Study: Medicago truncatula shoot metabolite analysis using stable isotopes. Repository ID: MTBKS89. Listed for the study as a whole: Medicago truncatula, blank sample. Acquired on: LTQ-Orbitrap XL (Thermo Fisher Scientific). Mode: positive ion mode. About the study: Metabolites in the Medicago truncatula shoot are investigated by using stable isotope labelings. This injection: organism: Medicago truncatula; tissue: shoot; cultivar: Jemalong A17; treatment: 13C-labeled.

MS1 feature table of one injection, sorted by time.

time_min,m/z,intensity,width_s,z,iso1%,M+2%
12.44,331.137,8.1e5,10,-,-,-
12.53,221.092,1.7e6,9,1,13,1
12.59,132.102,8.2e5,8,-,-,-
12.61,135.112,9.2e5,6,1,3,6
12.64,138.122,7.5e6,5,1,0,-
12.64,137.119,5.7e6,8,1,1,1
12.67,137.119,6.3e6,11,1,1,1
12.67,136.115,2.9e6,10,1,2,3
12.67,132.102,1.3e6,6,-,-,-
12.69,138.122,8.2e6,8,1,0,-
12.78,323.122,9.1e5,9,-,-,-
12.78,323.623,9.1e5,9,1,30,-
12.90,190.108,7.0e5,18,-,-,-
12.93,191.112,7.8e5,9,-,-,-
12.98,137.119,4.6e6,7,-,-,-
13.01,138.122,6.7e6,7,-,-,-
13.04,136.115,2.6e6,10,1,3,1
13.04,135.112,8.7e5,9,-,-,-
13.07,138.122,5.4e6,9,-,-,-
13.12,335.148,1.2e6,16,-,-,-
13.12,336.151,1.0e6,16,-,-,-
13.12,334.144,9.9e5,16,-,-,-
13.15,277.135,1.1e6,9,-,-,-
13.15,276.131,9.0e5,7,-,-,-
13.15,278.138,7.9e5,7,-,-,-
13.31,330.631,9.4e5,11,-,-,-
13.31,331.133,9.2e5,13,-,-,-
13.31,330.130,7.8e5,11,-,-,-
13.34,276.175,8.2e5,12,1,22,29
13.79,221.092,3.6e6,9,1,12,1
13.79,203.082,1.0e6,9,1,12,-
13.91,312.121,1.2e7,9,1,6,4
13.91,311.118,2.3e6,9,-,-,-
14.15,273.164,8.8e5,11,1,6,-
14.15,295.146,8.5e5,10,1,5,-
14.22,251.120,1.3e6,8,1,4,3
14.22,250.117,9.2e5,8,-,-,-
14.43,334.217,8.6e5,11,1,7,-
14.43,333.214,7.3e5,11,-,-,-
14.98,314.155,7.3e5,11,1,7,-
15.27,166.086,5.8e6,5,1,1,-
15.29,175.117,1.1e7,6,-,-,-
15.29,170.100,1.9e6,5,-,-,-
15.32,171.103,6.7e6,10,1,2,3
15.32,127.104,2.2e6,9,-,-,-
15.32,128.108,1.7e6,10,-,-,-
15.34,166.087,2.7e7,7,1,0,4
15.34,174.113,2.1e7,7,-,-,-
15.34,173.110,1.8e7,7,-,-,-
15.34,172.107,1.2e7,8,1,2,2
15.34,170.100,3.4e6,6,-,-,-
15.34,120.081,3.4e6,7,1,10,4
15.34,169.097,1.9e6,7,1,2,3
15.34,126.101,1.8e6,7,-,-,-
15.34,125.098,1.2e6,8,-,-,-
15.36,171.103,6.1e6,8,1,2,3
15.39,174.113,1.3e7,6,1,1,1
15.39,167.090,2.9e6,10,1,4,-
15.39,323.088,1.2e6,10,1,16,-
15.46,355.151,7.6e5,8,1,34,16
15.59,200.092,1.6e6,10,-,-,-
15.80,355.151,1.4e6,8,1,31,16
15.87,401.132,7.4e5,7,-,-,-
15.90,228.145,1.1e6,9,-,-,-
15.90,220.118,1.1e6,9,-,-,-
15.90,227.142,9.2e5,9,-,-,-
15.90,226.138,8.4e5,9,-,-,-
15.90,229.148,8.0e5,9,-,-,-
15.90,221.122,7.5e5,9,-,-,-
15.95,221.092,1.0e6,19,1,13,-
16.01,294.194,1.2e6,9,-,-,-
16.01,293.190,1.1e6,9,-,-,-
16.01,292.187,7.8e5,9,-,-,-
16.22,265.136,7.0e5,8,1,9,3
16.41,348.233,4.0e6,11,1,8,2
16.41,347.230,3.8e6,11,-,-,-
16.41,320.202,3.7e6,7,1,6,2
16.41,319.198,3.7e6,7,-,-,-
16.41,135.102,3.3e6,6,1,7,1
16.41,346.226,2.3e6,11,-,-,-
16.41,325.157,2.3e6,11,1,7,2
16.41,318.195,2.2e6,7,-,-,-
16.41,324.154,2.2e6,11,-,-,-
16.41,345.223,1.1e6,11,-,-,-
16.41,317.192,1.1e6,7,-,-,-
16.43,401.132,8.4e6,7,1,6,4
16.43,400.128,5.4e6,7,-,-,-
16.43,399.125,3.9e6,7,-,-,-
16.43,398.122,1.5e6,7,-,-,-
16.43,323.150,1.3e6,11,-,-,-
16.76,340.114,7.5e5,11,1,16,-
17.52,333.169,4.0e6,10,-,-,-
17.52,334.172,3.9e6,10,-,-,-
17.52,332.165,2.8e6,10,-,-,-
17.52,335.175,2.6e6,10,1,6,3
17.52,331.162,1.4e6,10,-,-,-
17.52,338.124,1.2e6,10,-,-,-
17.52,339.127,1.2e6,10,-,-,-
17.52,337.121,8.6e5,10,-,-,-
17.52,340.131,7.4e5,10,1,6,-
17.84,358.175,8.5e5,8,-,-,-
17.84,357.171,8.3e5,8,-,-,-
17.87,213.124,6.0e6,6,1,20,1
17.87,197.101,1.5e6,6,-,-,-
17.89,205.097,5.2e7,7,1,12,1
17.89,188.071,1.2e7,7,1,12,1
17.89,214.128,7.3e6,7,-,-,-
17.89,215.131,6.3e6,7,-,-,-
17.89,212.121,4.0e6,7,-,-,-
17.89,216.134,3.4e6,8,-,-,-
17.89,409.188,2.6e6,7,1,25,4
17.89,211.118,2.3e6,8,-,-,-
17.89,210.114,1.4e6,8,-,-,-
17.89,198.105,1.3e6,7,-,-,-
17.89,196.098,1.3e6,7,-,-,-
17.89,418.218,8.6e5,7,-,-,-
17.89,419.221,7.0e5,7,-,-,-
17.91,209.111,9.4e5,8,-,-,-
17.93,583.319,2.1e6,7,-,-,-
17.93,584.322,1.8e6,7,1,53,14
17.93,582.315,1.8e6,7,-,-,-
17.93,581.312,1.1e6,7,-,-,-
17.93,592.349,7.2e5,7,-,-,-
17.96,396.255,7.6e5,9,-,-,-
18.13,277.166,7.1e6,9,1,17,2
18.68,307.177,2.2e6,9,1,25,-
18.68,347.184,1.1e6,9,-,-,-
18.68,348.188,1.0e6,9,-,-,-
18.68,346.181,7.2e5,9,-,-,-
19.12,448.185,1.1e7,9,-,-,-
19.12,449.189,1.1e7,9,-,-,-
19.12,447.182,8.5e6,9,-,-,-
19.12,450.192,7.5e6,9,1,39,2
19.12,446.179,5.8e6,9,-,-,-
19.12,348.188,5.5e6,9,-,-,-
19.12,347.184,5.4e6,11,-,-,-
19.12,346.181,3.7e6,9,-,-,-
19.12,445.175,3.6e6,9,-,-,-
19.12,349.191,3.4e6,9,1,4,2
19.12,444.172,2.2e6,9,-,-,-
19.12,676.335,2.0e6,7,-,-,-
19.12,345.178,1.9e6,9,-,-,-
19.12,471.171,1.7e6,9,-,-,-
19.12,470.167,1.7e6,9,-,-,-
19.12,469.164,1.4e6,9,-,-,-
19.12,443.169,1.4e6,9,-,-,-
19.12,433.135,1.2e6,9,1,31,15
19.12,472.174,1.2e6,9,1,37,-
19.12,442.165,1.0e6,9,-,-,-
19.12,468.161,9.3e5,9,-,-,-
19.12,441.162,8.0e5,9,-,-,-
19.15,677.339,2.1e6,7,-,-,-
19.15,678.342,1.7e6,7,1,58,22
19.15,675.332,1.6e6,7,-,-,-
19.15,674.329,1.1e6,7,-,-,-
19.15,353.143,1.0e6,11,-,-,-
19.15,352.140,1.0e6,11,-,-,-
19.15,351.137,7.2e5,11,-,-,-
19.15,673.325,7.2e5,7,-,-,-
19.15,344.174,7.1e5,11,-,-,-
19.15,681.291,6.9e5,7,-,-,-
19.23,439.218,3.0e6,8,1,25,6
19.37,277.166,6.8e6,8,1,16,1
19.65,265.158,4.0e6,10,1,7,1
19.65,264.155,2.1e6,10,-,-,-
19.65,209.096,1.6e6,10,1,2,-
19.65,261.145,1.3e6,10,-,-,-
19.65,263.152,1.2e6,10,-,-,-
19.65,208.092,8.8e5,10,-,-,-
19.65,287.140,7.7e5,10,1,7,-
19.65,262.148,7.1e5,10,-,-,-
19.90,307.177,1.1e6,9,1,26,-
20.01,227.128,8.8e5,11,1,12,-
20.12,400.218,7.1e5,9,-,-,-
20.26,220.191,1.7e6,8,-,-,-
20.26,219.188,1.4e6,8,-,-,-
20.26,422.298,1.4e6,8,-,-,-
20.26,221.194,1.4e6,8,-,-,-
20.26,421.295,1.2e6,8,-,-,-
20.26,423.301,1.1e6,8,-,-,-
20.26,218.184,1.0e6,8,-,-,-
20.26,420.291,8.4e5,8,-,-,-
20.36,403.256,1.7e6,9,-,-,-
20.36,402.252,1.6e6,9,-,-,-
20.36,404.259,1.4e6,9,-,-,-
20.36,401.249,1.2e6,9,-,-,-
20.36,400.246,8.2e5,9,-,-,-
20.36,405.263,8.1e5,9,1,31,-
20.55,375.261,1.2e6,10,-,-,-
20.58,376.264,2.6e6,10,1,10,-
20.58,353.188,1.1e6,10,1,8,-
20.58,348.233,8.9e5,10,1,8,-
20.76,406.208,7.2e5,9,1,22,-
20.95,119.107,7.3e5,7,1,7,-
20.99,287.180,7.5e5,9,1,7,-
20.99,286.177,7.0e5,11,-,-,-
21.07,238.071,6.9e5,8,1,14,-
21.10,345.145,1.4e6,8,1,38,17
21.17,422.225,7.0e5,11,-,-,-
21.24,357.250,9.9e5,11,-,-,-
21.24,313.196,8.1e5,11,-,-,-
21.28,358.254,1.0e6,11,1,10,-
21.28,312.192,7.0e5,11,-,-,-
21.34,347.184,1.4e6,10,-,-,-
21.34,346.181,1.3e6,10,-,-,-
21.34,348.188,1.1e6,12,-,-,-
21.34,345.178,8.7e5,8,-,-,-
21.37,681.278,1.8e6,8,1,55,25
21.52,358.254,8.5e5,9,-,-,-
21.52,357.250,7.5e5,9,-,-,-
21.70,332.153,2.2e6,8,1,17,4
21.76,510.305,5.4e6,9,-,-,-
21.76,511.309,5.1e6,9,-,-,-
21.76,509.302,4.7e6,9,-,-,-
21.76,220.191,3.7e6,9,-,-,-
21.76,512.312,3.6e6,11,1,53,12
21.76,219.188,3.4e6,7,-,-,-
21.76,508.299,3.4e6,9,-,-,-
21.76,221.194,2.8e6,9,-,-,-
21.76,507.296,2.3e6,9,-,-,-
21.76,218.184,2.3e6,9,-,-,-
21.76,506.292,1.6e6,9,-,-,-
21.76,1002.577,1.5e6,7,1,91,68
21.76,217.181,1.4e6,9,-,-,-
21.76,515.261,1.4e6,11,-,-,-
21.76,1001.574,1.3e6,7,-,-,-
21.76,209.154,1.3e6,9,-,-,-
21.76,514.258,1.3e6,11,-,-,-
21.76,516.264,1.2e6,11,-,-,-
21.76,1000.571,1.2e6,7,-,-,-
21.76,999.567,1.1e6,7,-,-,-
21.76,222.198,1.1e6,9,-,-,-
21.76,513.254,1.0e6,11,-,-,-
21.76,505.289,1.0e6,11,-,-,-
21.76,998.564,9.0e5,7,-,-,-
21.76,517.268,8.8e5,11,1,52,14
21.76,499.269,8.6e5,9,-,-,-
21.76,512.251,8.4e5,9,-,-,-
21.76,504.285,8.3e5,9,-,-,-
21.76,500.272,8.3e5,9,-,-,-
21.76,493.279,7.8e5,9,-,-,-
21.76,494.282,7.6e5,9,-,-,-
21.76,498.265,7.4e5,9,-,-,-
21.76,216.178,7.3e5,9,-,-,-
21.76,503.282,7.3e5,9,-,-,-
21.76,997.561,6.9e5,7,-,-,-
21.76,502.279,6.9e5,9,-,-,-
21.79,501.275,7.3e5,9,-,-,-
22.10,252.087,6.8e6,10,1,23,9
22.10,274.069,9.3e5,10,1,26,9
22.13,367.153,7.0e5,10,-,-,-
22.37,321.145,1.6e6,9,1,34,17
22.67,523.317,1.0e6,12,-,-,-
22.67,522.314,1.0e6,12,-,-,-
22.67,524.320,8.5e5,12,-,-,-
22.67,521.310,8.4e5,12,-,-,-
22.82,402.215,2.0e6,13,-,-,-
22.82,401.212,1.8e6,13,-,-,-
22.82,403.219,1.6e6,13,-,-,-
22.82,400.209,1.3e6,13,-,-,-
22.82,404.222,8.7e5,13,1,7,-
22.82,399.205,7.7e5,13,-,-,-
22.82,419.242,7.1e5,13,-,-,-
22.86,321.145,8.9e5,11,1,34,17
22.93,623.125,8.8e5,11,1,40,21
23.35,183.186,1.2e6,8,1,11,-
23.38,392.214,4.4e6,10,-,-,-
23.38,391.211,3.5e6,10,-,-,-
23.38,393.217,2.8e6,10,1,4,2
23.38,390.207,1.9e6,10,-,-,-
23.38,375.188,1.7e6,10,-,-,-
23.38,374.184,1.4e6,8,-,-,-
23.38,397.169,1.3e6,10,-,-,-
23.38,396.166,1.2e6,10,-,-,-
23.38,376.191,1.1e6,8,1,5,-
23.38,357.177,9.6e5,8,-,-,-
23.38,398.173,8.5e5,10,1,5,-
23.38,356.174,8.0e5,8,-,-,-
23.38,373.181,7.6e5,8,-,-,-
23.38,389.204,7.3e5,10,-,-,-
23.41,145.123,1.1e6,7,1,10,-
23.50,418.230,5.5e6,8,-,-,-
23.50,400.200,5.3e6,8,-,-,-
23.50,401.203,5.1e6,8,-,-,-
23.50,399.197,3.7e6,8,-,-,-
23.50,419.233,3.5e6,8,1,7,1
23.50,402.207,3.0e6,8,1,7,2
23.50,398.193,2.3e6,8,-,-,-
23.50,422.182,1.8e6,8,-,-,-
23.50,423.185,1.8e6,8,-,-,-
23.50,446.261,1.8e6,8,-,-,-
23.50,445.258,1.7e6,8,-,-,-
23.50,421.179,1.3e6,10,-,-,-
23.50,444.255,1.3e6,8,-,-,-
23.50,397.190,1.3e6,8,-,-,-
23.50,447.265,1.1e6,8,1,10,-
23.50,424.189,1.1e6,10,1,6,-
23.50,396.187,8.3e5,8,-,-,-
23.50,413.213,8.2e5,8,-,-,-
23.50,443.251,7.6e5,8,-,-,-
23.50,542.215,7.0e5,8,1,43,20
23.52,417.227,5.6e6,8,-,-,-
23.52,416.223,4.1e6,8,-,-,-
23.52,415.220,2.6e6,8,-,-,-
23.52,414.217,1.4e6,8,-,-,-
23.52,360.185,1.3e6,6,1,17,-
23.52,420.175,9.5e5,8,-,-,-
23.55,479.299,7.9e5,9,-,-,-
23.74,401.203,6.2e6,9,-,-,-
23.74,400.200,6.0e6,9,-,-,-
23.74,417.227,4.7e6,9,-,-,-
23.74,418.230,4.7e6,9,-,-,-
23.74,402.207,4.3e6,9,1,6,2
23.74,399.197,4.2e6,9,-,-,-
23.74,416.223,3.3e6,9,-,-,-
23.74,419.233,3.2e6,9,1,7,2
23.74,398.193,2.4e6,9,-,-,-
23.74,446.261,2.0e6,9,-,-,-
23.74,445.258,1.9e6,9,-,-,-
23.74,415.220,1.8e6,9,-,-,-
23.74,145.123,1.7e6,9,1,8,-
23.74,423.185,1.6e6,9,-,-,-
23.74,422.182,1.5e6,9,-,-,-
23.74,444.255,1.3e6,9,-,-,-
23.74,397.190,1.3e6,9,-,-,-
23.74,447.265,1.3e6,9,1,9,-
23.74,421.179,1.2e6,9,-,-,-
23.74,414.217,1.0e6,9,-,-,-
23.74,424.189,1.0e6,11,1,9,-
23.74,396.187,8.2e5,9,-,-,-
23.74,443.251,7.6e5,9,-,-,-
24.03,305.150,7.6e5,11,1,34,17
24.10,695.294,7.9e5,9,1,58,22
24.31,294.108,3.2e6,11,1,13,4
24.31,293.105,2.6e6,11,-,-,-
24.31,292.101,2.3e6,11,-,-,-
24.31,291.098,1.5e6,11,-,-,-
24.31,302.135,7.2e5,11,-,-,-
24.63,494.310,1.0e6,11,-,-,-
24.63,495.314,9.3e5,11,-,-,-
24.63,493.307,8.7e5,11,-,-,-
25.05,526.219,1.6e6,12,1,48,22
25.16,497.301,1.9e6,8,-,-,-
25.16,496.298,1.5e6,10,-,-,-
25.16,498.305,1.5e6,10,1,50,-
25.16,495.295,1.0e6,10,-,-,-
25.16,494.291,7.3e5,10,-,-,-
25.26,584.333,9.7e5,9,-,-,-
25.26,585.336,9.5e5,9,-,-,-
25.26,586.339,7.2e5,9,1,45,-
25.33,719.279,7.9e5,11,2,67,-
25.37,475.268,1.8e6,13,-,-,-
25.37,474.265,1.8e6,13,-,-,-
25.37,476.271,1.7e6,13,-,-,-
25.37,473.261,1.4e6,13,-,-,-
25.37,477.275,1.1e6,13,1,45,12
25.40,472.258,1.1e6,13,-,-,-
25.40,471.255,8.6e5,11,-,-,-
25.40,465.234,7.3e5,11,-,-,-
25.40,466.238,7.2e5,11,-,-,-
25.40,470.251,6.9e5,11,-,-,-
25.64,1135.518,1.9e6,10,1,58,23
25.64,653.258,1.3e6,10,2,66,-
25.64,1267.561,1.0e6,10,1,69,27
25.64,1284.588,9.7e5,10,1,67,29
25.88,1135.518,3.2e6,10,1,58,21
25.88,1152.545,1.8e6,10,1,60,22
25.88,587.237,9.5e5,10,2,62,-
25.92,831.280,1.5e6,12,-,-,-
25.92,830.277,1.4e6,12,-,-,-
25.92,832.284,1.3e6,12,1,70,39
25.92,829.274,1.3e6,12,-,-,-
25.92,828.270,1.1e6,12,-,-,-
25.92,827.267,7.9e5,12,-,-,-
26.14,1122.535,2.2e6,11,1,62,23
26.14,973.466,1.3e6,11,1,54,17
26.14,572.231,9.2e5,11,2,63,-
26.14,695.365,8.6e5,11,1,43,9
26.14,841.424,8.3e5,11,1,43,-
26.18,1105.509,1.3e6,11,1,57,23
26.22,417.235,5.7e6,11,-,-,-
26.22,416.231,5.7e6,11,-,-,-
26.22,360.168,4.2e6,11,-,-,-
26.22,361.172,4.2e6,11,-,-,-
26.22,415.228,4.0e6,11,-,-,-
26.22,418.238,3.9e6,11,1,8,2
26.22,433.258,3.8e6,11,-,-,-
26.22,434.261,3.8e6,11,-,-,-
26.22,359.165,3.0e6,11,-,-,-
26.22,432.255,2.6e6,11,-,-,-
26.22,362.175,2.6e6,11,1,4,2
26.22,435.265,2.5e6,11,1,7,-
26.22,414.225,2.1e6,11,-,-,-
26.22,358.162,1.6e6,11,-,-,-
26.22,438.213,1.5e6,8,-,-,-
26.22,439.217,1.5e6,8,-,-,-
26.22,431.251,1.4e6,11,-,-,-
26.22,343.161,1.3e6,11,-,-,-
26.22,342.158,1.2e6,11,-,-,-
26.22,461.289,1.1e6,11,-,-,-
